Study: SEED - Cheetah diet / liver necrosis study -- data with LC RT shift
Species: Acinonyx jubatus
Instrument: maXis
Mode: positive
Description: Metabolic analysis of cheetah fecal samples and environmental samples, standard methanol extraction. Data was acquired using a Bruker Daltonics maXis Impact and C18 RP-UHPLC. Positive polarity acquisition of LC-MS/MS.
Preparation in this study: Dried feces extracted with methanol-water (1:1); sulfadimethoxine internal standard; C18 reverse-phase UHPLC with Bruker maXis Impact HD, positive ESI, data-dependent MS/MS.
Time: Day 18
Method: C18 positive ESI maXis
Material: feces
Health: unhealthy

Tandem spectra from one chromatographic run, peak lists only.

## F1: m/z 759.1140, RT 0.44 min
INTENSE: m/z 622.0291
MODERATE: m/z 121.0641 / 138.0910 / 623.0324
FAINT: m/z 122.0677 / 540.0049 / 624.0357

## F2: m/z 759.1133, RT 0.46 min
INTENSE: m/z 622.0287
MODERATE: m/z 121.0641 / 138.0909 / 623.0320
FAINT: m/z 122.0678 / 540.0046 / 624.0338

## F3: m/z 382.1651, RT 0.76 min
INTENSE: m/z 184.0274 / 202.0379
MODERATE: m/z 156.0327 / 220.0504 / 283.0967
FAINT: m/z 136.0753 / 138.0224 / 174.0461 / 185.0937 / 219.1374 / 232.1410 / 255.1076 / 301.1055 / 302.1080

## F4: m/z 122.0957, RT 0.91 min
INTENSE: m/z 103.0530 / 105.0692
MODERATE: m/z 77.0382 / 79.0542 / 104.0565 / 105.0467 / 106.0705
FAINT: m/z 78.0431

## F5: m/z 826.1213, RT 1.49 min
INTENSE: m/z 622.0283
MODERATE: m/z 188.0712 / 623.0345
FAINT: m/z 189.0730 / 205.0971 / 249.0569 / 540.0048 / 624.0354

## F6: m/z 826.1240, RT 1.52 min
INTENSE: m/z 622.0306
MODERATE: m/z 188.0707 / 205.0964 / 623.0350
FAINT: m/z 146.0600 / 159.0934 / 189.0726 / 540.0216 / 621.9592 / 624.0273

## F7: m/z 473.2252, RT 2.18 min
INTENSE: m/z 195.0756 / 223.0706
MODERATE: m/z 116.0699 / 196.0762 / 224.0722 / 294.1422
FAINT: m/z 70.0642 / 72.0797 / 86.0951 / 110.0705 / 129.0991 / 130.0517 / 157.1331 / 161.0703 / 167.0820 / 173.0905 / 179.0797 / 199.1132 / 213.0872 / 232.1416 / 295.1496 / 322.1365

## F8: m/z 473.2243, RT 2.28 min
INTENSE: m/z 195.0762 / 223.0710
MODERATE: m/z 116.0706 / 224.0745 / 294.1459
FAINT: m/z 120.0418 / 122.0591 / 166.0500 / 171.0757 / 173.0890 / 179.0816 / 196.0792 / 213.0882 / 215.1387 / 232.1420 / 241.0815 / 260.1361 / 295.1476 / 322.1408

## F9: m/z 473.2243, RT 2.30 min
INTENSE: m/z 195.0758 / 223.0709
MODERATE: m/z 116.0695 / 224.0740
FAINT: m/z 120.0451 / 122.0600 / 133.0733 / 166.0512 / 167.0798 / 179.0815 / 196.0796 / 213.0878 / 232.1445 / 241.0812 / 294.1434 / 322.1373 / 327.1230

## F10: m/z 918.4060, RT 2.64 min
INTENSE: m/z 136.0764 / 229.1160 / 295.1619 / 408.1763 / 415.1825 / 918.4097
MODERATE: m/z 147.0756 / 243.1326 / 258.1064 / 324.1911 / 342.2018 / 430.1734 / 431.1416 / 448.1700 / 577.2093 / 578.2241 / 625.2814 / 643.2924 / 690.2896 / 691.2939 / 772.3373 / 789.9944

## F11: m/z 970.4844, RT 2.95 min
INTENSE: m/z 798.3994
MODERATE: m/z 569.2240 / 586.2468 / 682.3036 / 685.3131 / 699.3299 / 700.3325 / 770.4060 / 781.3730 / 799.4008 / 970.4847
FAINT: m/z 177.0551 / 309.0965 / 416.1385 / 472.2046 / 487.1785 / 587.2487 / 628.2967 / 668.2903 / 780.3889 / 782.3820 / 800.4042

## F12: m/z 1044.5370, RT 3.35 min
INTENSE: m/z 685.3128
MODERATE: m/z 686.3129 / 1044.5374
FAINT: m/z 101.0703 / 127.0883 / 155.0845 / 173.0872 / 187.1068 / 189.0842 / 272.1689 / 396.2196 / 414.2352 / 448.2152 / 452.2072 / 487.2230 / 530.2195 / 687.3335 / 688.3241 / 784.3740 / 829.3799 / 942.4793 / 1030.5209

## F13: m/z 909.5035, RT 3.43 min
INTENSE: m/z 215.1385 / 383.2289
MODERATE: m/z 216.1395 / 315.1291 / 384.2304 / 428.2164 / 499.2867 / 527.2812 / 695.3735 / 696.3734 / 909.5053
FAINT: m/z 155.0819 / 173.0905 / 189.0854 / 211.1441 / 412.1823 / 414.1971 / 454.2665 / 482.2572 / 511.2907 / 596.3108 / 624.3430

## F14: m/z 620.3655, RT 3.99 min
INTENSE: m/z 540.0063
MODERATE: m/z 331.9522 / 393.9709 / 413.9785 / 415.9716 / 455.9878 / 475.9943 / 477.9902 / 541.0068 / 558.0157
FAINT: m/z 120.0798 / 125.9907 / 233.1648 / 261.1587 / 269.9371 / 289.9427 / 309.9512 / 329.9592 / 351.9586 / 353.9554 / 390.2036 / 457.9835

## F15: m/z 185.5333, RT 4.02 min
INTENSE: m/z 174.0249
MODERATE: m/z 118.0420 / 137.0221 / 147.0099 / 152.0605 / 156.0138 / 165.0194 / 181.0623
FAINT: m/z 84.9574 / 103.0537 / 139.0544 / 153.0672 / 160.0276 / 163.0536 / 171.0422 / 183.0314

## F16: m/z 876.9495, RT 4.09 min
INTENSE: m/z 279.1330 / 351.2032 / 629.3314
MODERATE: m/z 280.1336 / 302.1489 / 303.1517 / 323.2067 / 330.1611 / 443.2525 / 574.2893 / 630.3251 / 631.3276 / 700.2655
FAINT: m/z 169.1369 / 183.1485 / 254.1534 / 281.1403 / 285.1366 / 324.2125 / 352.2055 / 799.3397 / 875.4440

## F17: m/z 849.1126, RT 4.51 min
INTENSE: m/z 464.2836
MODERATE: m/z 271.0574 / 345.0279 / 363.0385 / 429.2619 / 445.2519 / 465.2838 / 579.0563
FAINT: m/z 126.0210 / 272.0635 / 309.0047 / 339.2715 / 353.2467 / 430.2713 / 441.2201 / 466.2791 / 482.2924 / 560.2120 / 580.0609 / 580.7619 / 597.0740 / 598.0794

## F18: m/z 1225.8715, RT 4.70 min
INTENSE: m/z 355.2638 / 373.2743
MODERATE: m/z 356.2676 / 374.2771 / 391.2847
FAINT: m/z 337.2526 / 357.2688 / 375.2801 / 392.2876 / 799.5745 / 800.5740 / 817.5822 / 818.5847

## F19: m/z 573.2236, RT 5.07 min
INTENSE: m/z 448.1389
MODERATE: m/z 166.0857 / 283.0606 / 449.1457
FAINT: m/z 164.9206 / 180.0998 / 284.0633 / 291.1685 / 450.1498 / 511.2009 / 529.2122

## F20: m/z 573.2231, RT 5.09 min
INTENSE: m/z 448.1390
MODERATE: m/z 166.0873 / 283.0624 / 449.1418
FAINT: m/z 142.9378 / 284.0636 / 409.3133 / 414.2367 / 450.1444 / 544.2770 / 571.2607

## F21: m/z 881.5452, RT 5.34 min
INTENSE: m/z 355.2634 / 373.2740
MODERATE: m/z 356.2668 / 357.2783 / 358.2827 / 374.2775
FAINT: m/z 337.2531 / 339.2677 / 375.2844 / 391.2846

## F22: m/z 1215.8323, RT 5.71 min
INTENSE: m/z 823.5400
MODERATE: m/z 824.5432 / 825.5468
FAINT: m/z 805.5308 / 806.5333 / 821.5276 / 826.5463 / 841.5498

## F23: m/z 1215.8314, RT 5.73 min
INTENSE: m/z 821.5239 / 822.5271 / 823.5392
MODERATE: m/z 819.5092 / 820.5135 / 824.5430 / 825.5378
FAINT: m/z 435.2467 / 436.2539 / 826.5364 / 827.5406

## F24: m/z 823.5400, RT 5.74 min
INTENSE: m/z 435.2495 / 821.5229
MODERATE: m/z 413.2634 / 417.2426 / 429.2353 / 430.2422 / 431.2384 / 436.2533 / 447.2422 / 449.2555 / 465.2515 / 624.3670 / 624.8694 / 625.3711 / 632.3679 / 805.5155 / 806.5279 / 820.5136 / 823.5370
FAINT: m/z 437.2150 / 466.2480 / 625.8788

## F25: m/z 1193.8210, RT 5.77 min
INTENSE: m/z 413.2666
MODERATE: m/z 414.2700 / 803.5428
FAINT: m/z 415.2723 / 431.2777 / 804.5456 / 805.5490

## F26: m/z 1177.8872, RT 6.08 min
INTENSE: m/z 357.2793
MODERATE: m/z 358.2825 / 375.2896 / 785.5936
FAINT: m/z 339.2686 / 359.2859 / 376.2930 / 393.3003 / 767.5827 / 786.5968 / 787.6010

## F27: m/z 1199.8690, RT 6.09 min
INTENSE: m/z 415.2824
MODERATE: m/z 416.2861 / 433.2931 / 807.5748
FAINT: m/z 417.2892 / 434.2962 / 808.5784 / 809.5820

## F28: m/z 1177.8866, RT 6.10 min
INTENSE: m/z 357.2794
MODERATE: m/z 358.2826 / 375.2896 / 785.5935
FAINT: m/z 339.2686 / 359.2854 / 376.2930 / 393.3000 / 767.5830 / 786.5969

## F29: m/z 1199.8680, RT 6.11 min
INTENSE: m/z 415.2824
MODERATE: m/z 416.2859 / 433.2926 / 807.5752
FAINT: m/z 413.2668 / 417.2892 / 434.2963 / 808.5787 / 809.5818

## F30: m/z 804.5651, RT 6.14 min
INTENSE: m/z 413.2664 / 415.2823
MODERATE: m/z 414.2699
FAINT: m/z 355.2647 / 357.2798 / 358.2804 / 416.2858 / 433.2937

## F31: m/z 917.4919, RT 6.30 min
INTENSE: m/z 917.4923

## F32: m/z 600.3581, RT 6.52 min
INTENSE: m/z 577.3396
MODERATE: m/z 559.3334 / 578.3472 / 595.3530 / 596.3562
FAINT: m/z 107.0856 / 541.3312 / 560.3420 / 577.2693 / 579.3578

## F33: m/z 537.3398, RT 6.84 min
INTENSE: m/z 537.3394

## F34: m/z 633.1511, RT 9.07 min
INTENSE: m/z 633.1519
FAINT: m/z 73.0470 / 123.0407 / 162.9097 / 184.8867 / 223.0618 / 267.1173 / 300.0581 / 343.0184 / 344.0053 / 344.7953 / 355.0674 / 357.0687 / 358.0637 / 631.4519

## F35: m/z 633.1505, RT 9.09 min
INTENSE: m/z 633.1497
FAINT: m/z 181.0855 / 184.8877 / 195.1000 / 223.0623 / 223.1015 / 225.0413 / 255.1229 / 281.0503 / 301.0498 / 324.1503 / 355.0651 / 357.0709 / 359.0695 / 361.0305 / 631.4032

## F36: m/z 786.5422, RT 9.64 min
INTENSE: m/z 786.5421
FAINT: m/z 158.9610 / 195.0952 / 216.9204 / 242.8417 / 284.8121

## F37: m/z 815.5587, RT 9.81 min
INTENSE: m/z 815.5596
FAINT: m/z 158.9633 / 209.0769 / 251.0866 / 382.1872

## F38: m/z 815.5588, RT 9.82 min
INTENSE: m/z 815.5603
FAINT: m/z 123.0408 / 209.0809 / 211.0901

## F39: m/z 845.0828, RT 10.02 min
INTENSE: m/z 845.0842
FAINT: m/z 123.0414 / 237.1114 / 242.8447 / 295.1143 / 795.5395 / 843.5745

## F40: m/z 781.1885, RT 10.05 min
INTENSE: m/z 781.1879
FAINT: m/z 167.0565 / 221.1188 / 223.0626 / 225.0603 / 227.0451 / 237.1067 / 283.0483 / 283.1155 / 284.8099 / 285.0121 / 299.0650 / 327.1823 / 355.0724 / 356.0709 / 357.0711 / 358.0659 / 361.0264 / 373.0983 / 429.1007 / 430.0860 / 467.2249

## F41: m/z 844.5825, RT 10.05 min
INTENSE: m/z 844.5812
FAINT: m/z 284.8149 / 398.8792 / 783.1960 / 784.1879 / 784.2238

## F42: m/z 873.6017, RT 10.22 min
INTENSE: m/z 873.6040
FAINT: m/z 115.0739 / 117.0889 / 123.0432 / 505.3337

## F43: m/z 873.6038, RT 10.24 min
INTENSE: m/z 873.6024
FAINT: m/z 123.0415 / 163.0747 / 197.0825

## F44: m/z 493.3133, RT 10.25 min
INTENSE: m/z 493.3155
MODERATE: m/z 123.0423 / 318.7942 / 363.7881 / 491.3032
FAINT: m/z 101.0667 / 140.9054 / 163.0730 / 184.8929 / 195.0958 / 207.0964 / 221.1208 / 253.1099 / 267.1243 / 293.1376 / 307.1463 / 323.1557 / 336.7901 / 408.7806 / 426.7954 / 491.2556 / 491.3820

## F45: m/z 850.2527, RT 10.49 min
INTENSE: m/z 355.0701
MODERATE: m/z 223.0630 / 281.0527 / 299.0630 / 341.0166 / 356.0697 / 357.0669 / 359.0257 / 371.1027 / 372.1044 / 429.0862 / 430.0917 / 445.1196
FAINT: m/z 221.0844 / 224.0637 / 297.0846 / 298.0799 / 300.0569 / 360.0299 / 373.1041 / 415.0305 / 503.1119

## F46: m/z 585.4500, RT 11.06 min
INTENSE: m/z 585.4494
MODERATE: m/z 582.3744
FAINT: m/z 80.9466 / 123.0421 / 132.9865 / 157.0235 / 158.9671 / 197.0768 / 209.0791 / 211.0991 / 219.0966 / 267.1177 / 295.1136 / 296.3301 / 309.1661 / 582.2784 / 583.2796

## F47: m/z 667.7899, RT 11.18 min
INTENSE: m/z 667.7877
FAINT: m/z 82.9460 / 107.9684 / 123.0410 / 158.9641 / 162.9955 / 179.0644 / 179.1018 / 195.0978 / 197.0798 / 211.0947 / 213.0125 / 226.9539 / 237.1106 / 249.1114 / 251.1257 / 253.1034 / 267.1180 / 307.1530 / 311.2943 / 411.2517 / 664.4782

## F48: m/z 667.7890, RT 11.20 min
INTENSE: m/z 667.7905
FAINT: m/z 90.9747 / 123.0433 / 158.9635 / 175.0293 / 179.0667 / 197.0787 / 198.8568 / 223.0948 / 237.1098 / 253.1021 / 255.1201 / 295.1518 / 353.1571 / 369.1862 / 381.1672 / 439.1869 / 467.3007 / 665.3480

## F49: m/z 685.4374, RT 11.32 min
INTENSE: m/z 685.4374
FAINT: m/z 685.2943

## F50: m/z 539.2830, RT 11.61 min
INTENSE: m/z 282.2789 / 537.3414
MODERATE: m/z 137.0579 / 197.0792 / 235.1314 / 281.2950 / 299.3058 / 537.2445 / 539.2844
FAINT: m/z 90.9761 / 104.9920 / 121.0631 / 123.0449 / 158.9650 / 193.0852 / 216.9224 / 223.0955 / 237.1077 / 283.2838 / 293.1329 / 343.2256 / 536.6158

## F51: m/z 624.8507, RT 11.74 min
INTENSE: m/z 622.0307
MODERATE: m/z 540.0089 / 623.0315
FAINT: m/z 80.9476 / 90.9764 / 123.0407 / 137.0581 / 147.0022 / 158.9645 / 175.0335 / 209.0787 / 216.9228 / 218.9184 / 226.9528 / 393.9713 / 415.9799 / 455.9805 / 475.9922 / 477.9923 / 558.0148 / 559.0259 / 621.4224

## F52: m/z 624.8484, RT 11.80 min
INTENSE: m/z 622.0286
MODERATE: m/z 540.0046 / 623.0340
FAINT: m/z 90.9761 / 123.0420 / 158.9635 / 216.9223 / 226.9509 / 237.1085 / 393.9719 / 455.9883 / 475.9922 / 477.9892 / 558.0220

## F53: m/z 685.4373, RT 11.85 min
INTENSE: m/z 685.4350
FAINT: m/z 90.9782 / 147.0065 / 158.9608 / 175.0349 / 179.0686 / 181.0839 / 193.0839 / 197.0761 / 216.9227 / 226.9490 / 243.9382 / 683.3818 / 683.4384 / 683.6294

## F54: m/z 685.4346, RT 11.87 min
INTENSE: m/z 685.4362
MODERATE: m/z 226.9516
FAINT: m/z 90.9746 / 147.0021 / 155.0692 / 158.9622 / 162.9996 / 177.0908 / 216.9210 / 222.9783 / 243.9411 / 294.9412 / 311.1427 / 312.1478 / 343.2155 / 381.1938 / 683.4056 / 683.6400

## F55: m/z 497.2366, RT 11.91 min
INTENSE: m/z 90.9762 / 158.9634
MODERATE: m/z 226.9524 / 237.1099 / 494.3175 / 494.5673 / 495.2375
FAINT: m/z 121.0626 / 123.0393 / 177.0887 / 179.0632 / 193.0802 / 205.0795 / 223.0959 / 227.0278 / 235.1298 / 251.1301 / 294.9386 / 408.7999 / 494.2275 / 494.2586 / 495.5680

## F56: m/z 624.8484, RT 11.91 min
INTENSE: m/z 622.0298
MODERATE: m/z 158.9641 / 216.9223 / 226.9518 / 540.0047 / 623.0336
FAINT: m/z 80.9478 / 90.9748 / 181.0821 / 267.1216 / 269.9362 / 289.9378 / 294.9387 / 455.9909 / 457.9872 / 475.9969 / 477.9892 / 541.0139 / 558.0192 / 621.4147

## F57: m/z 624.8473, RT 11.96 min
INTENSE: m/z 622.0296
MODERATE: m/z 226.9501 / 623.0330
FAINT: m/z 90.9759 / 123.0384 / 158.9637 / 216.9210 / 218.9195 / 267.1181 / 289.9443 / 393.9689 / 415.9754 / 455.9830 / 475.9930 / 477.9903 / 540.0033 / 558.0136 / 621.4294

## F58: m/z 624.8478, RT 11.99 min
INTENSE: m/z 622.0295
MODERATE: m/z 226.9535 / 540.0085 / 623.0356
FAINT: m/z 80.9483 / 90.9779 / 137.0570 / 158.9637 / 216.9232 / 218.9217 / 289.9423 / 294.9418 / 415.9725 / 455.9951 / 475.9905 / 477.9895 / 558.0254 / 621.4199
